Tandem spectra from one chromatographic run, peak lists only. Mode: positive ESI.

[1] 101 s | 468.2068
90.0523 = 9
109.0288 = 7
124.0749 = 7
145.0483 = 7
160.0966 = 8
163.0402 = 17
177.0539 = 11
184.0982 = 13
193.0460 = 16
199.0616 = 9
202.1080 = 54
211.0927 = 8
216.0884 = 12
217.0684 = 9
220.1189 = 26
222.0743 = 12
230.0972 = 7
234.1082 = 8
325.0930 = 11
328.1368 = 68
329.1357 = 13
346.1470 = 21
364.1570 = 100
365.1629 = 16
443.0398 = 8
450.1838 = 7
466.1640 = 7
468.2072 = 53

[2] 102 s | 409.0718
99.0820 = 5
105.0142 = 7
127.0375 = 10
145.0270 = 5
145.0818 = 6
146.0331 = 6
159.1015 = 5
162.0533 = 30
175.0383 = 6
176.0425 = 10
177.0535 = 40
178.0575 = 11
193.0538 = 6
198.1053 = 5
199.0355 = 17
204.9759 = 5
233.0236 = 28
246.0691 = 7
267.9166 = 5
298.0442 = 5
318.0820 = 7
338.1056 = 7
341.0744 = 7
355.2368 = 6
372.1497 = 8
390.1624 = 6
407.0978 = 10
409.0756 = 100

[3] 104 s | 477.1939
85.0264 = 3
123.0756 = 2
127.0333 = 3
145.0508 = 4
159.0291 = 2
159.1127 = 4
165.0481 = 2
177.0515 = 2
185.0954 = 2
185.1571 = 2
186.1043 = 2
207.0689 = 2
223.1715 = 2
237.1939 = 2
252.0678 = 2
253.0809 = 2
281.1008 = 3
283.0802 = 2
312.1230 = 2
315.1398 = 7
348.0622 = 2
383.0702 = 3
430.1798 = 4
471.2708 = 3
474.1545 = 3
475.1617 = 3
475.2174 = 3
477.1917 = 100

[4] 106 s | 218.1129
86.0966 = 6
87.0058 = 1
104.0330 = 2
112.0323 = 1
116.0339 = 2
130.0657 = 2
130.0868 = 1
131.0741 = 2
154.0826 = 3
158.0540 = 2
159.0688 = 6
160.0556 = 1
172.0952 = 46
173.0815 = 6
174.0503 = 1
174.0908 = 13
175.0936 = 2
200.0968 = 8
200.9338 = 1
201.1108 = 2
216.0493 = 1
218.1154 = 100

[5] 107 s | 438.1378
117.0592 = 2
128.1059 = 2
144.0784 = 8
145.0821 = 3
147.0450 = 3
160.0730 = 2
173.0815 = 2
186.0878 = 2
190.0849 = 69
190.1436 = 2
191.0885 = 9
192.0944 = 2
195.0638 = 2
200.0762 = 2
203.0772 = 2
257.0660 = 2
271.0587 = 2
332.0792 = 2
352.1392 = 31
353.1048 = 2
353.1433 = 6
394.1486 = 48
395.1533 = 14
420.1299 = 4
435.9899 = 2
436.0884 = 2
436.1234 = 3
438.1382 = 100

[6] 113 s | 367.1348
120.0810 = 12
124.0401 = 24
127.0372 = 12
132.0117 = 11
146.9972 = 12
160.0944 = 18
165.0227 = 11
165.0548 = 11
169.0083 = 11
175.0377 = 37
175.1143 = 11
177.0531 = 14
185.0359 = 12
187.1128 = 23
191.0580 = 16
203.0724 = 27
205.1237 = 47
206.0772 = 31
207.0677 = 37
208.0766 = 11
258.0381 = 16
262.2215 = 14
263.1270 = 19
284.0698 = 12
311.0548 = 13
349.1119 = 13
365.0747 = 11
367.1340 = 100

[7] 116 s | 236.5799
126.0192 = 3
128.0367 = 3
132.0525 = 3
149.0211 = 7
156.0421 = 2
161.0216 = 3
163.0783 = 3
167.0336 = 2
175.0364 = 2
177.0527 = 100
178.0573 = 6
179.0327 = 7
179.0698 = 3
185.0935 = 6
186.1021 = 2
187.0365 = 4
189.0540 = 4
219.0647 = 18
219.1738 = 3
220.0685 = 2
235.0713 = 3

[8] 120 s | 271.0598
120.0799 = 48
130.0625 = 7
144.0776 = 25
162.0902 = 10
166.0855 = 8
172.0745 = 53
181.0887 = 5
188.0691 = 10
196.0645 = 5
202.0855 = 100
206.0797 = 28
207.0830 = 10
212.0648 = 6
213.0771 = 6
216.1021 = 8
220.0636 = 10
222.0427 = 6
224.1020 = 21
226.0848 = 33
228.0646 = 6
230.0786 = 9
237.0692 = 6
238.0778 = 9
240.0521 = 18
252.0882 = 6
253.0871 = 10
256.1310 = 66
271.0590 = 37

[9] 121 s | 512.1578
99.0398 = 3
127.0354 = 3
133.0500 = 2
145.0499 = 3
167.1429 = 2
173.0583 = 2
175.0377 = 13
181.0314 = 3
187.0379 = 9
188.0433 = 2
193.0473 = 9
194.0520 = 3
229.0842 = 100
230.0877 = 19
231.0999 = 4
235.0931 = 3
239.0768 = 3
293.0390 = 2
318.0798 = 3
325.1038 = 5
355.1145 = 3
391.1375 = 19
455.1717 = 2
480.1100 = 2
509.1591 = 3
509.1843 = 4
510.1819 = 3
512.1556 = 13

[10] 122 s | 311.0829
91.0560 = 4
98.9707 = 6
128.9903 = 7
131.0029 = 5
140.9936 = 6
145.0500 = 7
171.0295 = 4
178.0156 = 9
183.0825 = 4
193.0483 = 100
194.0551 = 19
203.0243 = 6
219.0166 = 15
236.0428 = 4
237.0239 = 14
246.0736 = 7
263.0590 = 5
267.0307 = 4
273.0111 = 5
279.0580 = 13
279.2347 = 4
288.0659 = 78
291.0341 = 10
291.0653 = 7
293.0448 = 6
300.0760 = 10
305.0551 = 4
309.0772 = 4

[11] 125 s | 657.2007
127.0397 = 8
129.0991 = 8
139.1055 = 7
161.1320 = 7
174.0440 = 7
175.0364 = 15
179.0939 = 7
187.0553 = 8
207.0176 = 7
207.0644 = 28
237.0231 = 9
337.1210 = 7
355.1007 = 8
359.0333 = 8
371.1208 = 8
409.1101 = 37
410.1038 = 7
473.2602 = 7
477.1299 = 8
511.1367 = 8
553.1498 = 19
571.1613 = 98
572.1642 = 20
573.1661 = 15
653.8094 = 24
654.2579 = 11
655.1556 = 7
657.1994 = 100

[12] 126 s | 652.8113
85.0273 = 7
146.0698 = 13
177.0528 = 8
179.1371 = 7
186.1324 = 10
203.0771 = 7
205.0901 = 11
207.0632 = 29
207.1358 = 8
239.1529 = 7
337.1095 = 16
351.1084 = 8
356.1200 = 7
369.1149 = 12
444.2833 = 13
455.7518 = 9
540.1826 = 12
553.1569 = 9
559.3173 = 9
560.1956 = 8
571.1518 = 14
578.8647 = 8
632.2256 = 8
649.5429 = 12
650.3051 = 7
650.5866 = 8
651.2149 = 15
652.8120 = 100

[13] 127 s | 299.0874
90.8592 = 10
97.0279 = 10
123.1156 = 10
129.0238 = 11
156.0621 = 13
159.1157 = 22
160.0721 = 14
161.0179 = 13
176.0418 = 10
189.1376 = 13
193.0472 = 26
194.0531 = 15
196.0748 = 10
203.0315 = 19
218.0836 = 14
218.9907 = 11
227.0223 = 13
234.1116 = 12
243.1106 = 13
247.0640 = 11
257.0564 = 12
258.9299 = 11
279.0946 = 25
280.1198 = 11
281.0590 = 16
288.0998 = 21
291.0789 = 11
299.0869 = 100

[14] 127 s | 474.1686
126.0248 = 10
127.0315 = 21
144.0824 = 6
162.0312 = 6
162.0895 = 7
175.0311 = 9
177.1260 = 9
183.0710 = 8
185.0964 = 94
186.0948 = 15
187.0405 = 5
190.0238 = 6
203.0459 = 5
203.0696 = 12
207.0603 = 9
207.1323 = 7
223.0590 = 85
224.0645 = 22
230.0945 = 6
245.0795 = 14
369.1252 = 6
381.1148 = 5
427.1617 = 6
430.1777 = 100
431.1820 = 22
456.2364 = 5
472.1379 = 5
474.1699 = 82

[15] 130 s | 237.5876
127.0312 = 29
147.0453 = 3
155.0840 = 2
175.0382 = 20
176.0414 = 2
185.0971 = 4
186.1049 = 39
187.0385 = 9
187.1081 = 3
188.0461 = 2
203.0691 = 100
204.0737 = 13
211.0741 = 2
212.0767 = 4
227.0688 = 3
230.0950 = 57
231.0960 = 9
232.0935 = 3

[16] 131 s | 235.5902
121.0263 = 10
122.0322 = 5
126.0239 = 14
127.0316 = 25
152.0632 = 5
153.0676 = 5
155.0839 = 13
170.0713 = 11
171.0403 = 5
175.0370 = 9
183.0800 = 33
185.0976 = 62
186.1042 = 48
187.0415 = 7
187.0945 = 5
197.0471 = 5
199.0726 = 10
203.0689 = 100
204.0760 = 9
211.0740 = 58
212.0776 = 13
213.0815 = 5
224.0979 = 7
226.0590 = 6
227.0701 = 16
229.0867 = 19
230.0942 = 87
231.0946 = 4

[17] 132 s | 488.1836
127.0330 = 7
135.0431 = 5
159.0899 = 6
161.0594 = 6
178.0531 = 5
182.0683 = 6
189.0512 = 8
194.1160 = 6
198.0666 = 7
203.0700 = 7
210.0659 = 5
220.0587 = 16
226.0610 = 6
241.0842 = 23
242.0854 = 6
243.1008 = 14
273.0592 = 5
318.0965 = 7
334.1305 = 6
364.1042 = 13
367.1077 = 79
368.1159 = 12
428.1646 = 5
443.2058 = 12
444.1932 = 100
445.1959 = 27
446.1947 = 14
488.1840 = 63

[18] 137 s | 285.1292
97.0255 = 3
110.9994 = 2
137.0526 = 5
145.0593 = 3
147.0589 = 2
149.0084 = 2
155.0469 = 3
162.0677 = 3
198.0544 = 3
200.9817 = 4
206.0841 = 4
207.0303 = 3
210.0527 = 3
215.0432 = 3
216.0654 = 3
218.0044 = 3
219.0184 = 3
222.0922 = 2
222.1227 = 2
223.0513 = 5
227.0471 = 2
238.1163 = 3
242.0864 = 3
272.0690 = 2
275.0368 = 2
276.0647 = 3
280.0412 = 4
285.1292 = 100

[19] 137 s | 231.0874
103.0511 = 55
109.9938 = 37
134.0618 = 100
156.0291 = 35
156.0884 = 24
158.0664 = 37
158.9942 = 39
159.0395 = 37
161.0961 = 39
161.9919 = 45
163.0359 = 53
175.0383 = 63
186.1017 = 66
187.0622 = 34
189.0541 = 29
206.0778 = 31
208.0600 = 39
209.0674 = 87
209.9433 = 32
212.0812 = 40
214.0769 = 39
215.1068 = 42
216.0201 = 32
222.7802 = 52
223.1098 = 61
224.1286 = 45
229.0820 = 18
231.0855 = 37

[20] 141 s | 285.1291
85.0273 = 3
89.0527 = 2
105.0709 = 2
126.0192 = 2
136.0437 = 2
145.0256 = 3
171.0389 = 2
181.0443 = 4
181.0862 = 4
188.0705 = 3
199.0410 = 2
203.0741 = 4
211.0258 = 2
213.0607 = 3
216.0870 = 2
220.0631 = 3
222.1408 = 3
224.0756 = 4
234.9904 = 3
243.0668 = 3
245.0263 = 3
259.0264 = 2
261.0480 = 3
265.1090 = 3
273.0867 = 2
277.0381 = 5
283.0515 = 4
285.1287 = 100

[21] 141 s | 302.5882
95.0447 = 5
105.0316 = 41
106.0375 = 7
110.9778 = 6
127.0362 = 6
131.0150 = 5
158.9633 = 5
158.9965 = 9
168.8569 = 7
176.9983 = 7
185.0037 = 6
200.0445 = 9
203.0680 = 8
219.0173 = 24
220.0299 = 7
224.1047 = 28
228.0249 = 7
237.0305 = 8
253.0517 = 7
262.0710 = 6
279.0368 = 31
280.0651 = 16
281.0741 = 7
284.0745 = 16
285.0683 = 5
298.0732 = 33
300.7495 = 4
301.0685 = 100

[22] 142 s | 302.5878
85.0273 = 15
88.1130 = 11
105.0315 = 28
112.1360 = 15
158.9924 = 25
159.0334 = 11
171.0395 = 12
181.8217 = 21
185.0476 = 21
203.0753 = 34
219.0160 = 15
220.0531 = 32
221.0723 = 13
222.0493 = 11
224.1008 = 24
237.0279 = 20
244.0702 = 11
250.0635 = 12
262.0577 = 14
279.0353 = 32
280.0641 = 33
283.0652 = 11
284.0738 = 37
290.0893 = 23
293.0792 = 18
298.0757 = 28
301.0302 = 14
301.0668 = 100

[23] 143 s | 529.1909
111.0424 = 3
129.0665 = 3
145.0309 = 4
159.0764 = 3
159.1242 = 3
160.0748 = 4
176.0747 = 2
177.0555 = 6
190.0835 = 4
199.0638 = 3
201.1638 = 2
203.0686 = 100
204.0717 = 9
215.0658 = 2
221.0795 = 85
222.0819 = 10
242.1178 = 3
245.0772 = 6
260.1253 = 4
263.0939 = 7
286.0860 = 2
289.0663 = 2
301.0644 = 4
309.1262 = 3
481.1089 = 2
493.1382 = 3
526.1509 = 3
526.2397 = 4

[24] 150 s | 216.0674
122.0633 = 7
128.0620 = 8
152.0131 = 8
153.0698 = 7
161.0335 = 4
170.0269 = 13
177.0485 = 8
181.0032 = 8
181.1218 = 6
183.1028 = 4
185.0911 = 21
188.0097 = 8
188.0363 = 100
193.0027 = 8
199.0981 = 4
199.1432 = 13
212.9507 = 6
216.0666 = 57

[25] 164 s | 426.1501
127.0386 = 11
135.0411 = 6
145.0367 = 6
151.0551 = 6
205.0831 = 11
229.0768 = 12
237.1264 = 7
242.0712 = 10
245.0782 = 10
247.0944 = 22
248.0923 = 6
260.1179 = 6
265.0786 = 11
265.1039 = 14
267.0725 = 6
275.1311 = 8
277.1201 = 9
290.0569 = 7
307.1198 = 6
322.0952 = 7
347.1151 = 6
348.1326 = 6
373.1238 = 7
379.0454 = 10
382.1400 = 7
394.1443 = 8
416.1066 = 6
426.1542 = 100

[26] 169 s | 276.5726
124.9901 = 9
143.0052 = 11
147.0409 = 14
158.9954 = 10
161.0105 = 9
175.0371 = 55
176.9809 = 10
179.0210 = 14
189.0104 = 13
190.0604 = 9
203.0216 = 45
203.0929 = 15
207.0648 = 100
219.0677 = 9
221.0286 = 29
222.0482 = 48
230.0922 = 9
231.0503 = 17
234.9512 = 17
241.0836 = 9
245.0310 = 11
251.0706 = 10
252.9601 = 10
255.7812 = 11
256.0638 = 29
258.0777 = 11
263.0359 = 14
265.0655 = 37

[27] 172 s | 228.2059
107.0622 = 16
116.0487 = 12
128.9086 = 16
145.0995 = 10
153.8771 = 15
156.1193 = 20
156.1359 = 14
158.0611 = 20
159.0468 = 33
173.0949 = 25
175.0380 = 100
177.1135 = 8
183.0536 = 16
183.1446 = 95
184.0478 = 18
184.1330 = 16
186.9632 = 10
187.0361 = 38
191.0234 = 14
199.0423 = 19
199.0768 = 12
201.0936 = 18
212.0800 = 21
212.1343 = 15
213.0474 = 22
214.0572 = 23
216.0290 = 23
228.2067 = 49

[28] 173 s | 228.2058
115.0570 = 7
130.9611 = 13
147.0408 = 18
147.1144 = 6
149.0623 = 11
156.1336 = 16
157.1449 = 8
167.0713 = 7
169.0698 = 7
169.0996 = 9
173.1035 = 8
175.0375 = 16
177.0506 = 6
180.0877 = 9
182.1529 = 6
183.0806 = 7
183.1484 = 100
184.1510 = 11
186.0647 = 8
187.0380 = 8
199.0733 = 6
200.0548 = 10
203.1653 = 5
209.0601 = 6
213.0390 = 8
214.0647 = 18
220.1088 = 11
228.2042 = 24

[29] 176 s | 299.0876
85.0291 = 2
120.0668 = 2
128.0582 = 2
158.9899 = 2
163.0367 = 5
168.0842 = 3
182.0897 = 2
187.0447 = 3
189.0472 = 2
193.0768 = 2
200.1261 = 4
208.1010 = 2
209.0785 = 2
217.0822 = 4
232.9742 = 2
233.1171 = 3
245.0592 = 2
249.0175 = 3
270.1387 = 2
279.0631 = 2
279.3370 = 3
281.0078 = 2
284.1715 = 2
289.0793 = 2
297.0717 = 24
297.1369 = 3
297.1649 = 3
299.0868 = 100

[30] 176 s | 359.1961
83.0465 = 8
95.0882 = 6
136.1169 = 6
137.0576 = 10
177.0047 = 6
189.9912 = 7
195.0343 = 7
199.0811 = 6
204.0706 = 7
207.0643 = 10
211.0717 = 7
214.0336 = 7
229.0855 = 15
237.0258 = 10
244.0516 = 7
256.1187 = 8
267.0665 = 8
275.1021 = 100
276.0972 = 6
290.1215 = 12
296.0754 = 17
300.0311 = 6
305.0792 = 24
306.0814 = 6
323.0769 = 7
340.0988 = 10
348.0954 = 16
359.1986 = 60

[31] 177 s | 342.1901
81.0372 = 2
85.0265 = 3
100.0752 = 8
128.0695 = 66
142.0846 = 6
144.0609 = 2
167.0697 = 16
171.0737 = 2
183.1115 = 4
187.0771 = 2
188.0916 = 3
201.0097 = 2
204.0680 = 2
207.0577 = 2
213.0907 = 2
219.1023 = 5
221.1451 = 2
246.0477 = 2
249.1147 = 5
250.9183 = 2
270.0706 = 3
288.1743 = 2
296.1834 = 29
298.2032 = 2
303.0838 = 2
305.1388 = 3
324.1235 = 2
342.1895 = 100

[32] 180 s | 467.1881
85.0285 = 7
126.8915 = 5
127.0373 = 9
135.0422 = 6
137.0555 = 7
137.1301 = 4
153.0517 = 6
159.1186 = 7
161.1310 = 6
193.1022 = 5
201.1639 = 9
219.0168 = 7
225.0917 = 4
231.0556 = 5
232.0880 = 7
241.0463 = 4
259.0958 = 9
275.1251 = 7
289.0516 = 53
290.0510 = 7
302.1200 = 5
397.1729 = 5
405.0242 = 4
409.1917 = 4
432.1023 = 4
449.2518 = 4
465.1669 = 23
467.1869 = 100

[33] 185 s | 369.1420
121.1011 = 4
127.0334 = 5
137.0942 = 4
155.0727 = 3
183.0741 = 3
189.0566 = 11
207.0638 = 12
226.0852 = 3
230.0974 = 3
231.0972 = 5
237.1227 = 3
249.0735 = 3
254.0800 = 100
255.0836 = 19
259.0457 = 4
279.1000 = 4
300.1390 = 3
303.2839 = 3
313.0698 = 4
325.0752 = 5
337.1427 = 3
341.1623 = 3
350.1503 = 13
350.6550 = 3
359.1605 = 29
359.6635 = 10
364.9557 = 3
367.1733 = 4

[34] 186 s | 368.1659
81.0685 = 6
121.0989 = 20
133.0516 = 5
186.1044 = 12
189.0551 = 12
207.0641 = 21
215.0357 = 5
215.0780 = 5
224.1381 = 9
230.0995 = 29
236.1112 = 7
248.1120 = 5
254.0500 = 6
254.0811 = 59
257.1102 = 6
261.0855 = 7
263.1294 = 5
281.1921 = 6
288.0597 = 5
299.1231 = 6
350.1572 = 19
350.6548 = 32
351.1086 = 7
359.1605 = 100
359.6676 = 8
360.1640 = 13
366.1591 = 7
368.1696 = 79

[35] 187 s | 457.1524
97.0270 = 13
134.0571 = 13
177.0047 = 12
201.0050 = 11
219.0140 = 22
232.0661 = 53
261.0288 = 14
293.0770 = 11
324.1318 = 10
337.1241 = 28
338.1570 = 10
346.1237 = 10
349.1041 = 11
358.1146 = 24
360.8324 = 10
369.1519 = 29
396.1423 = 35
403.1041 = 12
409.1416 = 29
410.1579 = 11
426.1427 = 13
427.1512 = 20
435.1608 = 12
439.1289 = 18
448.6651 = 12
455.1281 = 13
455.1868 = 51
457.1456 = 100

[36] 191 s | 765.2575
421.2055 = 6
422.2063 = 2
439.2120 = 15
440.2134 = 7
457.2231 = 5
465.1936 = 7
483.1511 = 3
483.2061 = 12
484.2052 = 4
493.1532 = 8
494.1559 = 2
501.2168 = 12
502.2129 = 4
511.1587 = 3
519.1738 = 5
537.1857 = 3
563.1586 = 3
581.1718 = 8
599.1861 = 3
701.1024 = 2
701.2147 = 100
702.1162 = 2
702.2170 = 28
703.2038 = 7
719.2247 = 9
720.2377 = 3
724.2330 = 6
763.2756 = 3

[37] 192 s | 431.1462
153.0632 = 5
168.0825 = 2
183.1113 = 100
184.1163 = 11
185.1218 = 3
200.0697 = 2
216.0632 = 3
217.0709 = 3
228.0662 = 6
235.1282 = 3
244.0594 = 9
245.0633 = 3
246.0693 = 2
260.0542 = 3
272.0577 = 6
297.1214 = 4
298.1267 = 3
313.1134 = 17
314.1135 = 6
318.1014 = 2
334.0912 = 2
357.1052 = 2
359.1240 = 12
367.1684 = 3
387.1566 = 8
403.1089 = 11
404.1148 = 3
431.1445 = 66

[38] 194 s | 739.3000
127.0365 = 18
145.0465 = 10
161.0942 = 16
165.0893 = 12
203.0682 = 11
207.1031 = 41
213.0919 = 15
224.1068 = 97
225.1086 = 20
242.1145 = 100
243.1202 = 11
245.0870 = 10
333.1319 = 12
369.1552 = 54
387.1687 = 11
495.1862 = 10
513.1884 = 28
531.2078 = 45
562.2289 = 11
621.2587 = 13
632.2593 = 12
634.2092 = 16
635.2087 = 11
691.1833 = 11
735.2672 = 21
736.2904 = 49
737.2850 = 21
737.7476 = 12

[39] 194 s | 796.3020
105.0319 = 10
127.0378 = 7
145.0487 = 4
224.1057 = 100
225.1093 = 14
229.0829 = 2
242.1163 = 64
243.1179 = 9
271.0794 = 3
415.1232 = 2
451.1440 = 3
656.2308 = 9
657.2442 = 5
692.2535 = 18
693.2537 = 5
796.3011 = 19

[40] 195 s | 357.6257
127.0309 = 18
128.0385 = 8
131.0481 = 14
145.0988 = 7
167.0713 = 6
177.0528 = 10
186.1043 = 24
189.0538 = 20
201.0162 = 7
210.0778 = 5
213.0972 = 6
229.0961 = 7
230.0940 = 100
231.0411 = 6
232.0966 = 7
239.1327 = 7
241.0864 = 16
243.1095 = 6
257.1176 = 15
265.0830 = 7
267.0907 = 6
281.1145 = 16
299.0822 = 6
299.1255 = 43
300.1117 = 8
313.1072 = 6
325.6515 = 8
356.1217 = 15

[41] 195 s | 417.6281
105.0317 = 36
163.0568 = 15
195.9978 = 18
219.0951 = 14
224.1098 = 40
225.1132 = 23
228.0765 = 15
235.0590 = 15
236.0337 = 17
243.0129 = 13
250.1330 = 21
254.0594 = 28
256.0758 = 13
258.0723 = 17
261.0273 = 23
263.0722 = 14
273.0206 = 15
279.0445 = 16
286.0455 = 13
307.0845 = 13
312.0966 = 13
355.1619 = 15
360.1583 = 13
366.1117 = 100
375.1038 = 39
381.1185 = 13
386.0842 = 14
415.1707 = 17

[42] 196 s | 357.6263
95.0501 = 18
110.0050 = 18
116.9841 = 15
127.0309 = 40
129.0260 = 22
156.0466 = 26
158.9928 = 15
159.0410 = 20
186.1030 = 58
187.0362 = 23
189.0584 = 16
203.0738 = 15
230.0941 = 100
231.0863 = 16
241.0802 = 60
255.1050 = 32
257.1122 = 25
281.1165 = 28
291.1134 = 18
299.1251 = 68
300.1195 = 20
306.1163 = 20
309.1561 = 16
312.7104 = 16
338.2361 = 15
339.0989 = 25
346.1212 = 23
356.1189 = 37

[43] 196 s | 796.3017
85.0289 = 4
105.0313 = 16
127.0383 = 10
171.0836 = 3
175.0343 = 6
201.1612 = 3
207.0673 = 5
211.0609 = 3
213.0897 = 5
224.1050 = 100
225.1089 = 13
226.1118 = 6
229.0860 = 3
237.1371 = 3
242.1161 = 51
243.0963 = 3
243.1190 = 9
251.1432 = 4
271.0847 = 6
289.0887 = 4
451.1447 = 7
478.1848 = 3
559.2378 = 3
653.2921 = 3
656.2307 = 7
692.2540 = 13
693.2570 = 5
796.3065 = 9

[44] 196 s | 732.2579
127.0309 = 42
133.0988 = 20
181.0448 = 23
185.0941 = 24
186.1028 = 46
189.0503 = 17
207.0612 = 20
219.1849 = 16
261.0768 = 16
281.1109 = 17
317.0861 = 17
369.0995 = 16
415.1730 = 19
541.2126 = 14
569.2250 = 15
617.2625 = 16
621.2525 = 22
631.2676 = 25
632.2790 = 18
670.2615 = 28
688.2748 = 58
689.2665 = 25
691.2822 = 21
692.2942 = 24
711.3564 = 16
717.3146 = 15
729.2821 = 19
732.2585 = 100

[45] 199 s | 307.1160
127.0286 = 2
135.0423 = 3
147.0441 = 3
151.0352 = 3
175.0738 = 3
191.0329 = 19
203.0310 = 10
203.0665 = 3
205.0509 = 3
207.0272 = 16
213.0585 = 3
219.0636 = 100
220.0657 = 12
231.0633 = 2
233.0764 = 7
235.0558 = 4
243.0674 = 5
247.0612 = 3
261.0771 = 5
275.0738 = 4
293.1021 = 5
297.1099 = 2
307.1151 = 61

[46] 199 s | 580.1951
104.0705 = 3
147.0429 = 2
175.0377 = 11
187.0373 = 12
188.0408 = 3
190.0508 = 5
190.0921 = 2
203.0684 = 100
204.0716 = 13
205.0664 = 2
207.0777 = 15
208.0767 = 2
233.0569 = 11
234.0636 = 2
245.0809 = 13
246.0822 = 2
320.0935 = 13
321.0952 = 2
336.1226 = 10
337.1084 = 4
338.1044 = 2
451.1531 = 52
452.1547 = 12
453.1515 = 4
477.1309 = 21
478.1357 = 5
580.1926 = 74

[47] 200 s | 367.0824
98.9564 = 2
131.0520 = 3
147.0449 = 2
160.0278 = 3
175.0386 = 24
186.1059 = 8
187.0357 = 9
187.0635 = 2
189.0573 = 6
197.0693 = 2
203.0691 = 100
203.9637 = 3
204.0710 = 6
213.1701 = 2
216.0709 = 2
230.0939 = 13
232.0898 = 2
232.1120 = 3
245.0807 = 25
246.0874 = 3
257.1155 = 6
282.1222 = 3
299.1277 = 7
305.9958 = 3
324.0176 = 2
344.0892 = 2
365.1432 = 3
367.0795 = 2

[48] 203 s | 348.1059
85.0303 = 4
106.0662 = 4
167.1102 = 4
179.0720 = 4
211.1416 = 5
213.0286 = 4
215.0531 = 9
216.0282 = 4
231.0384 = 4
232.0649 = 5
235.0307 = 5
243.0589 = 6
243.0957 = 4
247.0839 = 7
258.0750 = 11
259.0401 = 7
260.0515 = 6
274.0705 = 56
275.0711 = 7
287.1588 = 4
298.0648 = 4
302.0359 = 4
306.0894 = 8
320.0757 = 37
321.0704 = 5
322.9430 = 5
325.0743 = 8
348.1055 = 100

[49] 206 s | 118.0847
76.9313 = 12
118.0849 = 100

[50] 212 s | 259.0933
109.0997 = 3
161.0574 = 3
183.0865 = 4
184.0636 = 5
185.0578 = 3
189.0549 = 6
197.0873 = 5
201.0476 = 4
202.0230 = 4
202.0844 = 7
204.0654 = 16
205.0441 = 10
205.0745 = 3
211.1008 = 4
216.0410 = 3
217.0470 = 7
217.0844 = 3
226.0579 = 3
226.1263 = 3
229.0500 = 17
230.0457 = 4
231.1017 = 3
234.9372 = 7
244.0778 = 5
247.0765 = 8
248.0611 = 3
256.0767 = 4
259.0956 = 100

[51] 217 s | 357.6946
115.0533 = 11
119.0486 = 12
131.0786 = 9
136.0760 = 100
136.1010 = 9
163.0731 = 8
164.0699 = 9
169.1315 = 30
173.9858 = 8
181.1005 = 8
195.0735 = 9
197.1243 = 38
198.0366 = 9
210.1196 = 18
219.0137 = 8
221.0876 = 9
285.1592 = 20
286.1490 = 9
289.1156 = 8
294.1643 = 35
295.1779 = 8
299.1552 = 52
301.0668 = 8
307.7976 = 9
308.1641 = 11
329.1874 = 9
334.6948 = 11
356.1281 = 9

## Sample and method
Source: Citrus sinensis
Mass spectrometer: maXis 4G
Study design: Ethanol extracts of sweet orange (Citrus sinensis) trees from Florida orchards were profiled by LC-MS to study citrus greening (HLB). Trees classed as survivors, sick or non-survivors were sampled across groves, rootstocks and scions, in leaf, budwood and root tissue over two years.
Preparation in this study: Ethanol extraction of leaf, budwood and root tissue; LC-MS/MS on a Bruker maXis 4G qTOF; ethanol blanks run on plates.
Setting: orchard grove
Material: Budwood
Genotype: rootstock Swingle
Strain: Valencia scion
Disease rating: 3
Extract: ethanol
Title: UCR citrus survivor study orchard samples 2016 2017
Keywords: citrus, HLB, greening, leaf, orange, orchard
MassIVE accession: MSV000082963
